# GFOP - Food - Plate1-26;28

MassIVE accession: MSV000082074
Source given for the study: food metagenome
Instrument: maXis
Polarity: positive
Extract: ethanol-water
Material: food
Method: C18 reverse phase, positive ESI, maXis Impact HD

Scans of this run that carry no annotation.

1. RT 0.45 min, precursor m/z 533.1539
191.041	30
200.044	41
263.058	17
272.065	34
281.072	29
321.049	17
344.089	16
353.092	31
362.096	100
363.100	14

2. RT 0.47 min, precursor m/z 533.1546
191.039	23
195.087	12
200.043	38
263.062	20
272.062	39
279.039	17
281.073	16
353.091	31
362.098	100
363.103	14

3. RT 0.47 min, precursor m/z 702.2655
127.041	2
145.049	10
163.061	37
164.066	3
325.113	14
326.116	2
343.124	6
362.097	19
365.106	100
366.109	4

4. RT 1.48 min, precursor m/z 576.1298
105.033	18
192.035	18
228.055	26
236.023	35
254.034	100
272.041	36
327.104	19
345.113	23
397.072	38
415.083	66

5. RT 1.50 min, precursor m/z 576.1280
210.044	26
228.055	29
236.023	39
254.033	100
272.043	31
327.104	13
345.113	20
397.072	23
415.082	66
416.086	15

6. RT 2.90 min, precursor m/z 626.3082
477.987	2
478.991	3
540.007	3
541.010	11
542.006	2
559.016	2
622.030	6
623.031	100
624.034	28

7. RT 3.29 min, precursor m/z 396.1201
172.088	2
243.089	12
335.066	3
349.087	4
359.066	3
377.147	7
393.210	100
394.213	35

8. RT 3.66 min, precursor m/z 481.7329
110.072	100
126.055	39
132.103	25
136.078	54
143.121	28
171.077	25
189.087	73
225.103	31
308.171	58
395.207	29

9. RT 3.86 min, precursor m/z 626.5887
477.989	3
478.993	4
540.005	3
541.009	11
542.008	3
559.019	5
622.026	3
623.032	100
624.033	41
625.036	5

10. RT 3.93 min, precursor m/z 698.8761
86.098	4
155.083	6
284.126	21
285.129	5
369.217	6
397.208	6
414.238	12
657.338	3
697.281	5
697.363	100

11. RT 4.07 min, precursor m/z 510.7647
129.103	23
146.062	22
159.093	22
183.151	15
186.125	8
188.072	100
189.076	12
205.099	23
457.241	8
475.254	9

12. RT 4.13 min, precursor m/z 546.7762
70.068	7
129.104	15
146.061	18
159.093	23
183.149	19
188.072	100
189.079	14
205.099	30
211.147	9
529.263	7

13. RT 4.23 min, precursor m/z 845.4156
183.151	100
184.154	12
188.072	16
205.099	18
211.145	56
318.184	16
415.236	72
416.239	19
743.370	12
845.414	100

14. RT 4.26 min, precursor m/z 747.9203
143.119	9
226.119	33
355.163	27
454.234	14
654.354	14
654.852	9
662.867	100
663.369	66
663.872	26
747.926	9

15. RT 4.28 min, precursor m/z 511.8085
70.067	31
86.098	43
136.076	67
185.166	100
233.131	95
235.145	33
239.153	37
261.125	62
405.733	75
406.233	41

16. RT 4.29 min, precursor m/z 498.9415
70.068	11
120.083	100
121.086	13
129.104	27
141.103	12
169.099	14
217.135	19
219.150	45
227.105	25
247.146	15

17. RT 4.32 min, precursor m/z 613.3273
120.082	29
129.105	7
141.102	6
186.126	7
217.136	14
219.151	32
227.105	13
247.146	8
326.156	6
611.328	100

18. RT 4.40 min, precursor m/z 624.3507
201.125	2
477.994	4
540.010	10
558.020	3
622.034	100

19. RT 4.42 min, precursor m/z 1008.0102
183.152	16
211.146	24
212.106	13
325.190	14
415.238	49
416.238	13
422.246	6
546.280	6
905.463	6
1008.010	100

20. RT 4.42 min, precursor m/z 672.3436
133.088	26
146.061	17
159.095	15
177.113	12
183.152	23
188.072	100
205.099	33
211.144	14
212.105	16
437.239	11

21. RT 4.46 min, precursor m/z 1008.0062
126.057	11
183.150	21
211.148	34
212.105	12
274.095	23
292.106	19
325.189	17
415.238	70
416.241	17
1008.001	100

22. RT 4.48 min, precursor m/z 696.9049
87.046	14
89.062	71
133.087	100
155.072	19
175.099	13
177.112	27
349.193	15
393.215	16
437.239	25
481.262	24

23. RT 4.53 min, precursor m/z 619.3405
120.082	48
217.136	21
219.152	53
227.105	26
247.147	34
326.175	22
455.992	20
477.994	42
540.011	100
558.022	35

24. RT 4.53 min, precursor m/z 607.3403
136.077	18
155.082	16
183.153	15
185.167	15
213.089	18
213.162	17
230.116	100
231.118	14
337.227	31
365.222	20

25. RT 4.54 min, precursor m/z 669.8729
136.077	6
226.125	6
327.174	5
355.161	8
454.227	8
473.281	17
474.286	5
567.315	5
622.034	100
623.036	19

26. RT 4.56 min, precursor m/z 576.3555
86.099	30
155.082	26
183.150	32
211.147	25
231.173	36
342.207	37
390.733	51
391.235	23
404.732	100
405.232	63

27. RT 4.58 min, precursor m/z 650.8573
155.083	11
173.129	22
201.125	43
230.116	100
231.119	12
245.131	13
300.194	22
337.228	38
365.221	19
594.334	12

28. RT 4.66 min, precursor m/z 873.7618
183.151	65
188.073	96
205.100	58
211.146	42
212.106	24
415.239	100
416.243	27
605.263	30
718.346	56
719.349	23

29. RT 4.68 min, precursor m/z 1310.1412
211.148	17
415.238	57
416.247	15
534.225	10
605.267	21
647.316	8
690.354	14
718.346	45
719.347	21
1310.137	100

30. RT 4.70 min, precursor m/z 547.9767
86.099	45
143.120	51
198.126	24
226.121	65
305.164	23
322.191	34
355.166	100
356.168	20
435.279	36
454.235	49

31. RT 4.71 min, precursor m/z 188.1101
130.065	2
144.082	11
145.091	100
146.092	7
173.085	16
174.088	3
188.112	3

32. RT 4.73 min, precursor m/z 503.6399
84.046	7
86.099	13
110.073	6
136.050	7
136.077	100
137.085	7
193.097	20
231.125	7
249.162	9
277.165	9

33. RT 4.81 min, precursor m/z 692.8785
120.083	68
227.106	28
245.131	21
267.152	100
268.158	30
295.149	92
296.153	19
326.177	27
676.380	39
677.378	18

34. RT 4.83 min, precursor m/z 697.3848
86.100	20
183.115	23
201.127	100
202.129	14
211.111	18
229.122	37
244.097	14
469.264	22
582.349	26
695.431	14

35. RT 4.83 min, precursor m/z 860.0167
169.137	62
197.129	46
211.148	38
230.118	72
258.112	81
730.959	55
731.466	38
850.507	39
851.006	48
860.012	100

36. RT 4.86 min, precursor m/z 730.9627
169.137	100
197.131	79
231.173	28
310.216	21
510.810	25
559.338	31
559.839	26
615.880	39
616.382	27
730.962	54

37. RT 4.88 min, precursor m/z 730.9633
169.137	100
197.132	83
231.174	22
310.218	19
510.811	25
559.339	22
559.840	17
615.880	28
616.381	23
730.963	33

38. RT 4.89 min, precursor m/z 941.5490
136.078	43
181.100	24
292.134	83
421.179	67
441.314	29
730.388	20
730.963	21
825.968	18
826.466	17
941.548	100

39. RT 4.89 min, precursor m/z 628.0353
86.098	40
136.078	100
169.136	36
181.100	44
183.153	16
197.133	19
231.174	28
275.107	19
292.132	78
421.178	34

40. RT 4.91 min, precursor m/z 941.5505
136.078	75
169.136	23
181.100	42
211.148	23
292.133	100
341.189	23
421.179	78
441.312	32
730.963	24
941.548	64

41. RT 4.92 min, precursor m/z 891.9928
197.133	39
199.110	34
227.106	70
296.202	38
326.177	49
331.167	40
475.228	83
583.332	83
707.420	43
725.430	100

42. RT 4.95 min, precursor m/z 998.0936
249.164	19
258.112	28
277.159	15
405.220	44
441.314	24
534.264	45
730.965	15
843.473	17
882.509	15
998.092	100

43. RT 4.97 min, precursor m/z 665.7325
86.099	71
136.079	100
169.137	39
231.175	67
249.164	92
258.113	59
277.160	43
405.220	63
534.265	41
622.038	46

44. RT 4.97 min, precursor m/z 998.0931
249.164	27
258.113	38
277.159	22
405.220	61
441.315	34
534.265	59
730.964	17
843.474	20
882.511	17
998.093	100

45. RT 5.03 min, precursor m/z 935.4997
120.084	12
136.079	27
217.137	13
244.133	33
245.137	11
296.199	14
340.163	11
341.189	100
342.188	22
884.455	12

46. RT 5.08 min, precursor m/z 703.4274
86.099	72
136.078	100
181.101	31
199.184	77
227.179	75
231.174	80
258.113	31
292.135	74
421.180	39
647.349	46

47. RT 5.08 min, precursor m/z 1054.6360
136.078	21
199.184	15
227.180	28
292.134	29
421.179	28
441.314	25
518.306	19
647.351	56
648.353	21
1054.635	100

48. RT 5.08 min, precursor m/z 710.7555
86.099	100
136.078	91
181.100	21
183.152	23
199.184	75
227.180	78
231.173	38
292.136	56
365.201	25
421.183	28

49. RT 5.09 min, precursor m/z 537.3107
70.067	13
86.099	34
136.077	100
169.138	24
181.100	29
199.186	32
227.178	16
241.079	11
292.133	17
514.286	11

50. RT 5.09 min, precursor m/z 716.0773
188.074	52
199.184	30
205.101	63
211.147	34
227.179	28
292.135	69
365.197	100
393.246	43
478.286	64
688.427	59

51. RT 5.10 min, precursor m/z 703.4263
86.098	59
136.077	100
183.153	26
199.185	65
227.179	82
231.174	78
258.112	23
292.133	71
421.178	38
647.348	31

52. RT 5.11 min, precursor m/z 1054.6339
136.078	43
227.179	56
292.134	58
421.179	47
441.316	37
518.305	31
534.263	26
647.348	76
648.349	33
1054.633	100

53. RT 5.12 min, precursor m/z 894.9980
226.122	49
355.168	51
454.236	29
469.263	25
525.274	17
624.345	15
809.943	100
810.446	88
810.945	39
894.997	32

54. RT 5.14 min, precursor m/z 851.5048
169.136	47
183.152	33
211.149	36
231.174	55
338.140	55
409.214	59
437.211	100
438.213	27
441.312	39
550.296	38

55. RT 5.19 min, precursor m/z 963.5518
86.099	46
136.078	83
169.137	75
197.131	45
231.173	100
299.213	60
441.311	51
928.504	63
929.010	63
929.515	46

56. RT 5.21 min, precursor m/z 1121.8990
136.078	65
169.136	70
197.132	72
231.174	59
310.217	78
441.314	82
730.964	100
731.465	69
1008.563	67
1008.891	59

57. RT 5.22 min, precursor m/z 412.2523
86.098	5
104.110	17
105.111	5
125.002	14
184.037	3
184.077	100
185.080	10
229.183	10
394.240	4
412.248	8

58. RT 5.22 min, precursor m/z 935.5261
136.078	73
143.120	87
171.116	44
231.174	100
233.132	54
258.113	43
261.127	43
657.331	47
787.407	44
843.941	43

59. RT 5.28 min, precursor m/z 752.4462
86.099	40
120.083	39
136.078	52
169.137	23
185.168	41
231.174	46
233.167	49
261.164	100
292.133	31
374.246	38

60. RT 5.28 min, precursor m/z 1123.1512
120.083	70
136.078	95
169.136	71
197.131	87
231.173	80
310.219	89
421.176	72
441.314	100
730.962	91
731.465	94

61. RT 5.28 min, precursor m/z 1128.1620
136.077	28
233.169	22
261.164	68
374.249	59
421.177	22
441.314	41
665.373	26
794.419	60
795.424	25
1128.171	100

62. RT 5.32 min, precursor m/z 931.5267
136.078	51
143.120	80
231.174	100
233.132	58
613.810	49
649.330	90
649.832	58
722.866	51
779.409	52
779.907	46

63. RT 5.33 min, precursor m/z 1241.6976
441.314	91
649.331	81
730.961	86
734.384	84
864.463	94
864.962	84
1131.089	80
1131.589	94
1151.709	100
1241.699	91

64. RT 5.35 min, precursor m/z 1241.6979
441.314	100
730.960	76
734.384	70
807.918	64
864.461	85
864.960	69
921.002	65
1131.089	76
1131.586	80
1151.708	88

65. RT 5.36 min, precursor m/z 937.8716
86.098	36
136.078	100
143.120	62
169.136	50
197.133	40
231.174	83
233.132	61
292.133	40
441.312	39
930.521	50

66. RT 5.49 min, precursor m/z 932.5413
136.078	100
169.136	66
197.132	54
231.174	88
292.133	48
441.314	51
667.853	64
668.353	49
801.443	65
914.529	86

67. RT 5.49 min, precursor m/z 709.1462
70.067	21
86.099	37
101.074	21
136.078	100
183.151	35
231.173	22
292.133	29
339.207	40
410.247	33
688.356	26

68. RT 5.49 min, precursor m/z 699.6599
86.099	24
136.078	100
169.136	37
183.152	23
197.132	27
211.147	20
231.173	31
258.113	22
339.206	20
688.359	29

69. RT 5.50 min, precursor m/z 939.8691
136.077	50
169.137	33
183.153	41
197.131	29
211.147	29
231.174	76
342.190	36
441.314	35
914.533	30
939.869	100

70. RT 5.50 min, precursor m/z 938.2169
136.079	70
169.136	59
183.153	60
197.132	51
211.147	50
229.106	42
231.173	100
342.190	50
441.314	46
470.250	43

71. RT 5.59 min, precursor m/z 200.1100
106.067	13
107.075	13
108.046	15
109.054	100
110.058	8
167.072	4
174.096	4
185.083	11
198.095	4
200.110	24

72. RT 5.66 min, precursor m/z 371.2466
133.065	3
329.199	18
330.200	3
371.245	100

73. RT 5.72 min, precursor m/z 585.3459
123.120	9
159.065	8
176.093	9
202.112	7
216.126	100
217.130	14
242.142	5
371.218	12
585.348	25

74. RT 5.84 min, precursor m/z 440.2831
86.100	8
104.110	14
125.002	13
184.076	100
185.078	4
257.214	7
440.284	11

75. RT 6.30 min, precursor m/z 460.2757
107.087	11
111.046	4
119.088	100
120.091	12
129.056	6
133.067	4
135.083	56
136.085	6
281.140	4
415.218	4

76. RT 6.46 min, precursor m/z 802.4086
152.073	28
188.095	10
337.279	95
338.281	21
538.303	17
556.310	100
557.314	38
586.323	14
604.328	13
802.412	10

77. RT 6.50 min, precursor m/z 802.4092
188.096	11
220.044	8
294.077	11
337.279	83
338.282	14
538.297	18
556.311	100
557.312	31
586.315	16
802.418	8

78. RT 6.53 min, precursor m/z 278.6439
115.057	15
142.068	22
143.073	8
146.063	32
160.077	18
170.062	31
171.066	7
184.074	11
249.143	20
277.137	100

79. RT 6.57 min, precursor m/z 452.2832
155.010	4
280.267	16
281.268	5
311.263	100
312.267	16

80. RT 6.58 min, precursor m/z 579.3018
98.986	13
109.102	5
151.151	5
155.013	100
245.231	7
263.240	27
264.241	5
317.068	8
337.280	31
338.283	9

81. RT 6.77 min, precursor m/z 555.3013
98.986	23
155.013	100
239.241	16
313.279	36
314.285	8
317.069	7
393.243	9
401.298	6
473.202	15
474.206	6

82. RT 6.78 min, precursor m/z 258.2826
58.070	4
136.933	7
154.944	7
172.955	6
190.965	4
210.971	2
228.981	2
240.272	29
241.274	5
258.283	100

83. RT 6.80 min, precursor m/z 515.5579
86.098	2
104.109	8
125.001	3
184.076	46
258.283	100
259.286	19
260.290	2
337.277	2
502.335	3

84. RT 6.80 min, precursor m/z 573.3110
98.987	4
155.012	18
173.023	6
239.241	4
258.284	2
261.043	2
313.278	100
314.282	21
315.286	3
335.076	2

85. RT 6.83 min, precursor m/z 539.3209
86.100	4
104.109	41
146.984	17
184.076	8
337.280	15
473.203	7
483.255	100
484.257	19
502.333	8
539.325	5

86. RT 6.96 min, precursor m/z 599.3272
98.987	4
121.103	3
155.012	15
173.022	6
261.043	4
265.257	5
335.078	4
339.294	100
340.298	25
341.302	3

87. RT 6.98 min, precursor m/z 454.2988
155.012	4
239.240	2
282.283	18
283.287	4
313.278	100
314.281	23
451.236	76
452.240	33

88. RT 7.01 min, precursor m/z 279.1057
165.073	16
167.088	100
168.091	14
177.072	37
178.080	44
179.087	30
194.075	14
195.083	71
205.079	26
223.078	36

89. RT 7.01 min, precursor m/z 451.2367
313.278	21
451.238	100

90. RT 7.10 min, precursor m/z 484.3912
89.064	5
98.986	6
133.087	6
155.011	13
173.025	4
313.279	100
314.282	18
315.290	4
340.293	4
437.189	4

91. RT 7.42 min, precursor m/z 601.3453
155.012	16
173.028	4
335.082	4
341.309	100
342.314	25
343.315	4
429.330	4

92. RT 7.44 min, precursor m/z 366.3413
81.072	3
83.088	2
93.072	3
95.088	7
109.103	5
137.136	2
307.267	100
308.270	21
309.273	2
366.339	15

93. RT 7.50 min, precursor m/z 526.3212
88.041	9
98.987	9
155.014	21
173.022	11
184.073	10
227.203	86
228.206	18
341.309	100
342.314	31
354.303	15

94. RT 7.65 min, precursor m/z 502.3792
89.062	32
121.067	62
133.087	48
147.083	21
165.094	51
177.116	35
247.209	100
248.210	28
291.235	76
359.209	46

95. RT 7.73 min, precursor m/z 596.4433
89.061	6
133.089	14
177.113	5
221.143	3
253.220	100
254.221	15
255.218	4
415.257	6

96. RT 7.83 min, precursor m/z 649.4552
89.060	7
133.088	10
177.114	5
184.076	7
244.158	10
261.222	7
270.322	6
305.252	7
508.408	6
649.456	100

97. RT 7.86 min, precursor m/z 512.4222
89.063	95
133.087	100
169.196	25
177.113	48
184.077	19
213.229	17
279.033	15
327.202	37
341.308	20
495.404	25

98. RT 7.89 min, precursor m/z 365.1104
307.266	7
309.283	100
310.284	16
365.109	90

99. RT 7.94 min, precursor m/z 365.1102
307.269	5
309.283	69
310.286	7
347.097	7
365.111	100

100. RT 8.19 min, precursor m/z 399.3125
95.086	3
175.015	10
231.083	7
399.312	100
